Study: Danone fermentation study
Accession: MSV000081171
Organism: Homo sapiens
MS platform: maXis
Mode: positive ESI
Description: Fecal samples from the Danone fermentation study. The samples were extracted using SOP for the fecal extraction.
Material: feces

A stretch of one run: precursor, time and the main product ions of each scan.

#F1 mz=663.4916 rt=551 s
mz: [101.071, 365.135, 403.252, 421.266, 435.280, 576.467, 577.483, 660.484, 661.468, 663.496]
intensity: [9, 8, 5, 9, 5, 12, 4, 6, 11, 100]

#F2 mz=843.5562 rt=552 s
mz: [87.043, 203.128, 229.141, 820.562, 821.060, 821.556, 841.082, 841.581, 841.928, 843.557]
intensity: [20, 3, 3, 7, 6, 3, 37, 38, 4, 100]

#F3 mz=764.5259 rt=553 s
mz: [99.079, 313.198, 447.295, 467.306, 737.505, 762.517, 762.551, 762.877, 763.014, 764.528]
intensity: [6, 5, 6, 7, 6, 8, 11, 23, 9, 100]

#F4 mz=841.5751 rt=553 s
mz: [81.031, 87.044, 117.091, 791.531, 820.557, 821.052, 838.601, 839.600, 839.902, 841.582]
intensity: [15, 54, 16, 11, 26, 11, 16, 24, 11, 100]

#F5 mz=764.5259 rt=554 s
mz: [99.081, 117.092, 157.123, 389.249, 496.330, 737.505, 762.521, 762.874, 763.018, 764.530]
intensity: [5, 7, 5, 4, 7, 8, 16, 14, 12, 100]

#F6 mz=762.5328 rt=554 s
mz: [87.042, 115.075, 117.089, 157.121, 175.133, 438.289, 737.504, 760.042, 760.550, 762.527]
intensity: [26, 27, 24, 39, 36, 28, 31, 24, 25, 100]

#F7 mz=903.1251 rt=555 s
mz: [175.133, 302.206, 621.416, 899.632, 899.664, 900.146, 900.645, 901.157, 901.621, 903.126]
intensity: [5, 4, 4, 6, 6, 23, 15, 10, 16, 100]

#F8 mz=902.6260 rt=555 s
mz: [99.079, 117.090, 175.134, 389.248, 621.419, 679.464, 899.639, 900.142, 900.648, 902.627]
intensity: [3, 3, 4, 3, 4, 4, 6, 12, 18, 100]

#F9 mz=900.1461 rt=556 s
mz: [117.091, 447.298, 505.332, 563.382, 621.407, 679.464, 795.548, 897.670, 898.174, 900.143]
intensity: [34, 18, 26, 23, 17, 24, 16, 25, 20, 100]

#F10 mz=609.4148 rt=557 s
mz: [81.031, 115.073, 117.088, 186.124, 215.148, 248.160, 267.176, 505.332, 563.375, 609.415]
intensity: [7, 5, 4, 5, 5, 6, 4, 5, 5, 100]

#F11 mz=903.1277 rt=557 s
mz: [505.341, 563.376, 737.496, 899.142, 899.643, 900.146, 900.651, 901.151, 901.621, 903.128]
intensity: [3, 3, 3, 3, 3, 22, 23, 10, 18, 100]

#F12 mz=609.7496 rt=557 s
mz: [175.131, 247.829, 248.161, 267.177, 389.252, 447.290, 448.297, 505.340, 563.374, 609.749]
intensity: [5, 5, 5, 4, 5, 4, 3, 6, 6, 100]

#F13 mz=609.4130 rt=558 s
mz: [81.031, 175.132, 186.125, 244.167, 247.833, 267.170, 305.872, 389.250, 505.341, 609.415]
intensity: [4, 3, 4, 4, 4, 4, 4, 3, 5, 100]

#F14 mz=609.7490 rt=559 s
mz: [81.032, 99.080, 117.089, 186.123, 247.826, 267.178, 409.274, 438.289, 505.336, 609.749]
intensity: [3, 4, 5, 6, 5, 4, 3, 3, 4, 100]

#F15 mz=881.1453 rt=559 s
mz: [87.043, 99.081, 101.095, 115.074, 117.090, 157.120, 175.133, 233.174, 262.196, 291.216]
intensity: [36, 42, 44, 51, 100, 29, 82, 81, 44, 41]

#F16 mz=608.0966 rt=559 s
mz: [117.090, 175.132, 186.123, 233.175, 247.831, 267.176, 305.872, 447.292, 505.340, 606.438]
intensity: [100, 77, 77, 66, 87, 68, 58, 57, 88, 58]

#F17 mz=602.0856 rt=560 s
mz: [81.031, 117.090, 157.103, 175.130, 186.124, 247.830, 273.186, 302.208, 409.265, 447.300]
intensity: [73, 100, 45, 45, 59, 70, 62, 53, 42, 58]

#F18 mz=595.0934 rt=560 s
mz: [99.080, 108.086, 115.073, 117.091, 137.108, 166.128, 175.132, 186.125, 215.149, 233.178]
intensity: [46, 100, 37, 67, 33, 37, 59, 29, 52, 46]

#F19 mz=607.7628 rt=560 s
mz: [81.030, 186.126, 215.147, 247.830, 267.180, 302.208, 409.269, 447.295, 505.338, 506.338]
intensity: [79, 91, 83, 77, 100, 72, 74, 80, 84, 89]

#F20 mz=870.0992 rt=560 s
mz: [87.044, 459.219, 533.259, 534.266, 592.267, 593.273, 594.279, 849.569, 850.074, 870.101]
intensity: [36, 15, 61, 18, 36, 100, 25, 21, 26, 62]

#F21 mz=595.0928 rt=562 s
mz: [87.043, 108.085, 117.092, 137.106, 166.127, 175.132, 215.150, 233.178, 389.246, 447.291]
intensity: [39, 88, 100, 65, 31, 48, 59, 55, 45, 44]

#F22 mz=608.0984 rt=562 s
mz: [81.032, 117.089, 186.127, 215.145, 247.827, 267.175, 389.256, 447.294, 467.310, 505.338]
intensity: [55, 68, 52, 47, 93, 62, 81, 46, 72, 100]

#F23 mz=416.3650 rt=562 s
mz: [123.081, 135.081, 150.068, 151.075, 152.077, 191.106, 192.109, 416.365]
intensity: [5, 4, 7, 85, 8, 6, 5, 100]

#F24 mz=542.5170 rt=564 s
mz: [252.267, 254.249, 270.280, 271.287, 287.043, 312.254, 506.488, 524.500, 525.514, 542.517]
intensity: [43, 17, 57, 26, 14, 25, 15, 85, 15, 100]

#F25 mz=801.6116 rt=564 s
mz: [87.044, 117.090, 227.202, 797.602, 798.593, 798.662, 799.073, 799.520, 799.571, 801.609]
intensity: [8, 6, 6, 5, 6, 7, 7, 6, 8, 100]

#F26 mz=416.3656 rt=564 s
mz: [123.079, 150.067, 151.075, 152.082, 164.081, 177.087, 191.109, 416.364]
intensity: [3, 17, 53, 11, 4, 3, 8, 100]

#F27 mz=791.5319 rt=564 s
mz: [157.128, 206.145, 227.198, 255.153, 768.516, 787.564, 788.569, 789.049, 789.565, 791.535]
intensity: [13, 18, 29, 11, 10, 11, 17, 44, 21, 100]

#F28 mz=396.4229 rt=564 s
mz: [101.095, 130.075, 144.131, 157.099, 337.095, 337.132, 343.273, 378.327, 392.348, 396.421]
intensity: [2, 4, 3, 2, 2, 2, 2, 2, 2, 100]

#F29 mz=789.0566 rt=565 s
mz: [99.079, 157.123, 445.230, 768.520, 785.524, 785.578, 786.007, 786.545, 787.024, 789.064]
intensity: [49, 57, 81, 40, 100, 83, 71, 94, 69, 82]

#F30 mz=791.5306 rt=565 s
mz: [117.091, 175.133, 233.185, 365.133, 787.591, 788.542, 788.596, 789.056, 789.559, 791.533]
intensity: [6, 7, 6, 12, 8, 7, 7, 31, 22, 100]

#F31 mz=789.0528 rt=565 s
mz: [115.076, 117.090, 157.122, 769.035, 785.525, 786.021, 786.556, 787.037, 787.533, 789.054]
intensity: [34, 32, 39, 36, 91, 70, 100, 46, 38, 78]

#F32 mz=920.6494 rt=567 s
mz: [117.089, 175.133, 186.126, 233.174, 273.190, 677.976, 737.510, 789.993, 916.628, 917.126]
intensity: [100, 48, 42, 65, 37, 49, 43, 81, 50, 37]

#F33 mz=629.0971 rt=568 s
mz: [175.133, 186.126, 331.207, 438.297, 563.369, 621.433, 626.413, 627.432, 627.507, 629.096]
intensity: [6, 6, 6, 6, 5, 5, 5, 6, 7, 100]

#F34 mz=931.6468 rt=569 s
mz: [117.091, 447.292, 505.333, 679.465, 737.499, 928.158, 928.664, 929.168, 929.668, 931.645]
intensity: [2, 2, 3, 3, 2, 3, 4, 16, 19, 100]

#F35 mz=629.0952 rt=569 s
mz: [99.080, 117.090, 157.101, 247.836, 302.210, 389.244, 505.333, 625.498, 627.435, 629.097]
intensity: [5, 5, 5, 4, 5, 4, 5, 7, 7, 100]

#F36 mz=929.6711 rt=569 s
mz: [117.091, 175.132, 505.334, 563.374, 621.422, 679.466, 737.501, 926.689, 928.161, 929.674]
intensity: [24, 16, 21, 19, 20, 19, 18, 15, 17, 100]

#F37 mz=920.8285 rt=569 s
mz: [101.116, 117.113, 175.166, 215.186, 244.212, 273.239, 302.265, 916.796, 917.300, 917.800]
intensity: [48, 100, 70, 43, 76, 54, 54, 82, 77, 67]

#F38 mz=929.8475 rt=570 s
mz: [99.100, 117.113, 389.328, 447.377, 505.429, 621.541, 679.594, 737.641, 795.694, 929.849]
intensity: [21, 21, 19, 18, 23, 16, 26, 29, 17, 100]

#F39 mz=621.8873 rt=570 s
mz: [81.046, 99.099, 115.096, 117.113, 215.183, 247.879, 438.374, 447.378, 467.401, 619.486]
intensity: [65, 40, 40, 75, 37, 57, 62, 63, 56, 100]

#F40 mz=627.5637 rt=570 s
mz: [81.046, 117.114, 247.875, 267.228, 325.284, 331.271, 447.376, 467.404, 621.535, 625.624]
intensity: [50, 100, 83, 89, 40, 41, 61, 37, 73, 53]

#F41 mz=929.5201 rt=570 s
mz: [117.134, 447.463, 505.523, 563.591, 621.654, 679.715, 737.791, 795.851, 927.046, 929.520]
intensity: [12, 10, 9, 12, 13, 9, 16, 11, 13, 100]

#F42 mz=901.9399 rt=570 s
mz: [87.078, 117.136, 175.199, 203.203, 878.934, 879.434, 879.935, 899.460, 899.968, 901.940]
intensity: [9, 3, 3, 2, 11, 8, 6, 15, 18, 100]

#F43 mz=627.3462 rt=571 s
mz: [117.136, 186.194, 247.922, 267.277, 331.352, 496.522, 505.522, 563.588, 621.658, 625.731]
intensity: [66, 89, 58, 73, 44, 56, 71, 44, 100, 93]

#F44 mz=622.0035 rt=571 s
mz: [117.136, 175.200, 247.926, 389.401, 438.453, 447.461, 467.483, 563.585, 619.311, 619.603]
intensity: [70, 50, 47, 77, 51, 83, 48, 61, 71, 100]

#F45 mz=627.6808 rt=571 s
mz: [99.118, 117.135, 175.201, 186.196, 248.259, 267.280, 273.290, 563.591, 621.668, 625.740]
intensity: [81, 61, 85, 79, 66, 100, 62, 61, 84, 96]

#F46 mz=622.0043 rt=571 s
mz: [117.135, 186.195, 247.925, 273.292, 409.422, 447.462, 496.520, 619.314, 619.600, 619.642]
intensity: [100, 72, 69, 74, 49, 81, 47, 51, 96, 77]

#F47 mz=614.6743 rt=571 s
mz: [99.118, 108.127, 117.135, 137.158, 166.191, 175.197, 215.231, 233.261, 389.401, 611.631]
intensity: [39, 100, 81, 46, 45, 45, 39, 46, 35, 41]

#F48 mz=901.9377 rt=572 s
mz: [87.078, 117.134, 841.901, 842.234, 878.935, 879.424, 879.936, 899.462, 899.962, 901.941]
intensity: [15, 3, 4, 3, 10, 11, 4, 28, 38, 100]

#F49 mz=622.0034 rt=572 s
mz: [117.135, 186.195, 215.227, 247.924, 267.278, 273.290, 409.424, 447.464, 618.984, 619.608]
intensity: [100, 59, 62, 76, 56, 59, 64, 59, 60, 65]

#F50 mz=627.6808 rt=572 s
mz: [117.133, 186.195, 244.261, 247.924, 317.289, 447.466, 505.525, 563.591, 621.654, 625.740]
intensity: [73, 89, 63, 89, 63, 100, 61, 54, 86, 94]

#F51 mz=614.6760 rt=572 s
mz: [87.077, 99.118, 108.127, 117.135, 137.157, 157.181, 175.198, 195.878, 215.228, 233.265]
intensity: [64, 40, 100, 85, 45, 36, 56, 31, 33, 48]

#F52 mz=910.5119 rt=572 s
mz: [87.076, 99.117, 101.133, 108.127, 115.118, 117.136, 157.182, 175.199, 233.264, 262.299]
intensity: [44, 39, 33, 39, 31, 89, 36, 65, 100, 38]

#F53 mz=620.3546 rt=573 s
mz: [81.062, 87.077, 117.135, 186.196, 215.229, 247.925, 380.393, 447.460, 467.490, 505.531]
intensity: [70, 56, 100, 56, 63, 62, 74, 72, 68, 62]

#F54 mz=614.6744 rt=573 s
mz: [81.062, 99.119, 108.127, 117.135, 137.158, 175.199, 186.196, 195.225, 215.236, 233.264]
intensity: [44, 35, 65, 100, 44, 49, 34, 42, 35, 38]

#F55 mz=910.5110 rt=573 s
mz: [99.118, 108.127, 117.135, 137.160, 157.180, 175.199, 204.233, 233.264, 262.297, 291.328]
intensity: [34, 43, 100, 24, 50, 73, 42, 73, 33, 25]

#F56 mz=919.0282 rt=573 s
mz: [117.136, 175.197, 244.258, 302.322, 447.465, 563.590, 679.718, 795.844, 916.970, 917.474]
intensity: [95, 56, 66, 58, 57, 61, 73, 58, 100, 97]

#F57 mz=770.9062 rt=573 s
mz: [87.078, 99.117, 117.135, 175.201, 233.261, 572.760, 590.775, 591.786, 752.888, 753.894]
intensity: [35, 27, 37, 26, 34, 29, 84, 42, 100, 52]

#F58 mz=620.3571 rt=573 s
mz: [81.062, 117.135, 175.200, 215.226, 233.263, 247.925, 267.279, 305.988, 389.403, 447.463]
intensity: [71, 77, 58, 53, 53, 63, 76, 65, 86, 100]

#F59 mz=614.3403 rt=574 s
mz: [108.127, 117.135, 137.158, 166.188, 175.202, 186.196, 195.878, 215.230, 233.265, 291.327]
intensity: [53, 100, 39, 32, 33, 26, 29, 32, 37, 29]

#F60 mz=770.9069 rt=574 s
mz: [87.077, 99.118, 117.136, 175.200, 447.464, 572.762, 590.774, 591.782, 752.895, 753.887]
intensity: [31, 22, 48, 40, 22, 53, 100, 40, 97, 35]
